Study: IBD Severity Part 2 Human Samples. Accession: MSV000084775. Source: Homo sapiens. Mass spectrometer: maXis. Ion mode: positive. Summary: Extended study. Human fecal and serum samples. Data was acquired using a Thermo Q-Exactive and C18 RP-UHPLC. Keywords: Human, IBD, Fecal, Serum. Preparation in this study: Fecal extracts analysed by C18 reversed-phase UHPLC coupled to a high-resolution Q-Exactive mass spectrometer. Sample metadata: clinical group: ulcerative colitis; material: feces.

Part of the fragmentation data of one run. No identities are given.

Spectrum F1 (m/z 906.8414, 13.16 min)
124.086:4%,158.963:8%,200.955:7%,226.951:80%,227.954:8%,247.166:17%,294.938:5%,362.929:59%,363.933:4%,430.916:100%,431.915:7%,432.915:3%,498.900:39%,566.888:21%,608.874:3%,634.874:8%,702.866:7%,708.836:4%,770.863:4%

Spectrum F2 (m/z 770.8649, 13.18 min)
90.978:4%,158.964:11%,200.955:4%,226.952:100%,294.939:8%,362.927:39%,430.912:25%,431.915:4%,498.897:4%,566.889:3%

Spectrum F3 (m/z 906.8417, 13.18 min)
90.975:6%,158.963:14%,200.953:9%,226.952:90%,247.166:12%,294.939:19%,362.927:80%,363.924:4%,364.928:3%,404.919:4%,416.882:4%,430.915:100%,432.925:4%,498.903:39%,552.866:6%,563.853:3%,566.891:38%,567.887:4%,634.875:21%,635.885:4%,702.856:11%,770.861:6%

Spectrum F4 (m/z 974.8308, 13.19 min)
90.977:6%,158.965:11%,200.951:5%,216.920:5%,226.952:79%,228.961:9%,336.927:6%,362.930:58%,416.875:7%,430.914:100%,431.914:8%,432.929:5%,498.902:39%,501.918:6%,504.858:5%,566.892:64%,567.901:5%,634.874:26%,702.858:21%,770.855:10%,838.839:10%

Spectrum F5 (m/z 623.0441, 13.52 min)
125.993:5%,289.944:5%,331.954:8%,333.949:5%,351.961:8%,353.955:5%,373.964:5%,393.969:15%,413.977:9%,415.973:11%,455.989:13%,457.984:5%,475.994:15%,477.988:30%,478.993:4%,540.006:100%,541.008:9%,558.016:32%

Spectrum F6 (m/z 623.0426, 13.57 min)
289.939:5%,331.952:9%,351.956:6%,393.970:19%,411.982:4%,413.976:11%,415.974:17%,455.987:16%,456.992:4%,457.981:5%,475.990:21%,477.993:34%,478.987:6%,540.007:100%,541.011:12%,558.016:31%,559.018:5%

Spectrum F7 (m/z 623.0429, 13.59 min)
125.991:6%,289.940:4%,331.955:10%,351.959:6%,393.973:14%,413.977:9%,415.974:7%,455.988:11%,475.995:18%,477.989:34%,540.006:100%,541.010:8%,558.018:33%,559.016:6%

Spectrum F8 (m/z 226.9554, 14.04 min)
55.936:46%,56.943:22%,71.931:65%,72.939:89%,74.955:39%,84.961:85%,89.942:18%,90.948:28%,97.970:63%,97.993:19%,100.934:83%,112.959:10%,113.966:32%,114.920:12%,116.933:12%,116.976:16%,118.945:100%,118.969:12%,126.969:13%,128.942:31%,132.932:11%,135.946:15%,136.955:26%,146.962:10%,167.920:10%,168.924:11%,185.931:14%,186.936:11%
